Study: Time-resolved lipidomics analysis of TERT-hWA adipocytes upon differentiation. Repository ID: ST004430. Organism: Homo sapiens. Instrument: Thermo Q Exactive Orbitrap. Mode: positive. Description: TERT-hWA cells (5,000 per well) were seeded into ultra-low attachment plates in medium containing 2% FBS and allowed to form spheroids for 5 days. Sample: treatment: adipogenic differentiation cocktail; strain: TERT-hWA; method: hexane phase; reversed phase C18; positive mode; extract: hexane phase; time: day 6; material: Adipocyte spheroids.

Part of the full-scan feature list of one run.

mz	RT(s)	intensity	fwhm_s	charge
609.381	78	3.1e4	11	-
257.100	78	2.8e4	11	-
540.685	78	2.5e4	40	-
292.791	78	2.5e4	40	-
488.657	78	2.3e4	16	-
392.266	78	2.2e4	113	-
271.170	78	2.2e4	38	-
372.136	81	2.4e5	576	-
300.217	81	2.2e5	16	1
253.180	81	2.1e5	13	-
306.264	81	1.6e5	11	-
283.191	81	1.3e5	13	-
328.249	81	1.3e5	13	-
325.201	81	1.1e5	19	-
364.811	81	9.0e4	190	1
251.128	81	7.1e4	11	-
414.286	81	7.0e4	16	-
587.367	81	4.7e4	19	-
408.781	81	4.1e4	177	-
424.766	81	4.0e4	83	-
358.260	81	3.0e4	13	-
258.243	81	1.9e4	32	-
370.296	81	1.9e4	35	-
408.260	81	1.8e4	21	-
323.222	83	2.6e5	11	-
356.244	83	2.6e5	13	1
368.280	83	2.0e5	11	-
316.212	83	7.8e4	21	-
299.176	83	7.0e4	13	-
368.244	83	5.5e4	13	-
521.328	83	5.5e4	13	-
265.180	83	4.9e4	24	-
543.341	83	4.4e4	22	-
565.354	83	4.4e4	22	-
400.234	83	3.0e4	27	-
426.802	83	2.8e4	118	-
290.135	83	2.3e4	91	-
484.760	83	1.6e4	30	-
266.197	83	1.6e4	24	-
370.202	86	1.6e5	16	-
325.144	86	1.5e5	11	-
334.223	86	1.0e5	16	-
362.254	86	4.9e4	19	-
304.300	86	4.7e4	13	-
499.315	86	4.5e4	11	-
390.249	86	3.6e4	177	-
322.812	86	3.2e4	62	-
374.766	86	2.4e4	70	-
382.768	86	2.1e4	51	-
346.295	86	1.8e4	16	-
266.212	89	1.9e5	8	-
498.395	89	1.6e5	11	1
302.154	89	3.5e4	11	-
477.302	89	3.4e4	11	2
287.201	89	3.4e4	43	-
892.542	89	3.2e4	11	-
332.259	89	2.4e4	11	-
334.764	89	2.3e4	19	-
326.823	89	2.1e4	30	-
299.258	89	1.9e4	22	-
378.301	91	1.5e5	11	-
308.222	91	1.3e5	11	-
350.269	91	1.3e5	11	-
343.154	91	1.2e5	11	-
364.285	91	1.2e5	11	-
366.264	91	6.9e4	16	-
334.837	91	4.4e4	155	-
293.211	91	4.1e4	48	-
848.517	91	4.1e4	11	-
324.809	91	4.0e4	83	-
804.490	91	3.3e4	11	-
284.850	91	2.9e4	107	-
328.820	91	2.0e4	27	-
326.806	91	1.8e4	22	-
283.840	91	1.7e4	16	-
337.201	94	1.5e5	11	-
354.228	94	1.4e5	13	-
290.285	94	6.6e4	13	-
386.291	94	3.4e4	19	-
760.463	94	2.9e4	11	-
390.799	94	2.7e4	89	-
266.850	94	2.1e4	22	-
268.865	94	2.0e4	35	-
264.853	94	1.8e4	80	-
289.178	97	1.1e5	8	-
378.322	97	8.5e4	8	-
265.217	97	5.7e4	19	-
340.285	97	4.0e4	22	-
310.275	97	3.7e4	14	-
307.190	97	3.0e4	19	-
368.316	97	2.7e4	24	-
428.302	97	2.3e4	22	-
352.784	97	2.2e4	46	-
360.275	97	2.1e4	11	-
251.201	99	8.2e4	14	-
356.280	99	7.3e4	24	-
420.260	99	2.4e4	43	-
358.781	99	1.7e4	27	-
372.275	102	7.9e4	16	-
343.259	102	5.6e4	11	-
551.396	102	4.6e4	11	-
507.370	105	1.1e5	16	2
529.383	105	8.8e4	13	2
314.306	105	4.3e4	21	-
286.274	105	3.9e4	129	-
485.357	108	1.7e5	16	2
269.210	108	9.8e4	43	-
382.838	108	3.5e4	147	-
952.679	108	2.3e4	11	-
356.389	108	2.2e4	27	-
463.344	110	2.2e5	16	2
368.293	110	9.9e4	11	-
340.261	110	8.0e4	11	-
492.318	110	7.3e4	11	-
464.286	110	7.3e4	11	-
908.653	110	6.3e4	13	-
404.820	110	4.3e4	177	-
392.796	110	4.0e4	89	-
289.216	110	4.0e4	29	-
420.812	110	3.2e4	142	-
430.317	110	2.7e4	27	-
334.274	110	2.7e4	19	-
466.740	110	2.3e4	54	-
300.780	110	2.2e4	22	-
404.839	110	2.2e4	59	-
285.964	110	2.1e4	51	-
441.330	113	2.7e5	16	2
265.144	113	1.3e5	11	-
342.168	113	1.1e5	11	-
864.627	113	1.0e5	13	1
310.202	113	9.5e4	11	-
352.249	113	8.4e4	11	-
294.866	113	7.7e4	217	-
338.233	113	5.1e4	13	-
702.501	113	4.1e4	19	-
284.838	113	3.3e4	99	-
339.253	113	3.2e4	24	-
746.527	113	3.1e4	16	-
257.211	113	2.9e4	16	-
458.787	113	2.4e4	70	-
286.834	113	2.0e4	64	-
350.254	113	1.8e4	27	-
399.251	116	2.1e5	13	-
820.600	116	1.9e5	13	1
281.173	116	1.7e5	11	-
276.217	116	8.4e4	13	-
444.309	116	7.5e4	11	-
318.243	116	7.1e4	13	-
658.475	116	7.0e4	19	1
346.881	116	4.8e4	214	-
273.861	116	4.4e4	91	-
321.242	116	3.4e4	43	-
440.359	116	3.1e4	13	-
354.264	116	2.9e4	56	-
342.829	116	2.8e4	99	-
280.891	116	2.4e4	94	-
283.890	116	2.2e4	19	-
410.782	116	2.2e4	38	-
295.957	116	2.0e4	27	-
420.825	116	2.0e4	37	-
296.207	116	1.9e4	37	-
301.294	116	1.9e4	13	-
271.116	116	1.7e4	32	-
273.185	118	1.4e5	13	-
336.196	118	6.8e4	11	-
397.304	118	6.5e4	13	-
396.333	118	3.5e4	19	-
302.269	118	2.4e4	29	-
335.279	118	2.0e4	19	-
570.422	121	1.4e5	16	1
386.291	121	1.2e5	13	-
614.448	121	1.0e5	19	1
275.237	121	7.8e4	13	-
338.306	121	7.5e4	13	-
277.217	124	2.6e5	11	-
348.826	124	7.7e4	436	-
444.333	124	4.6e4	24	-
400.307	124	4.5e4	29	-
372.311	124	3.5e4	29	-
488.359	124	3.3e4	21	-
327.217	124	2.5e4	13	-
526.396	126	2.1e5	19	1
766.532	126	4.2e4	13	-
300.822	126	2.5e4	94	-
374.327	126	1.9e4	46	-
346.295	126	1.6e4	21	-
482.370	129	2.6e5	19	1
322.296	129	1.7e5	19	1
722.506	129	8.7e4	16	1
291.195	129	6.6e4	11	-
309.284	129	2.6e4	78	-
394.259	129	2.0e4	21	-
432.281	129	1.7e4	27	-
438.343	132	2.7e5	19	1
390.285	132	1.6e5	11	-
678.480	132	1.5e5	16	1
264.254	132	1.2e5	37	-
367.210	132	9.0e4	11	-
362.254	132	7.2e4	13	-
466.375	132	4.7e4	21	-
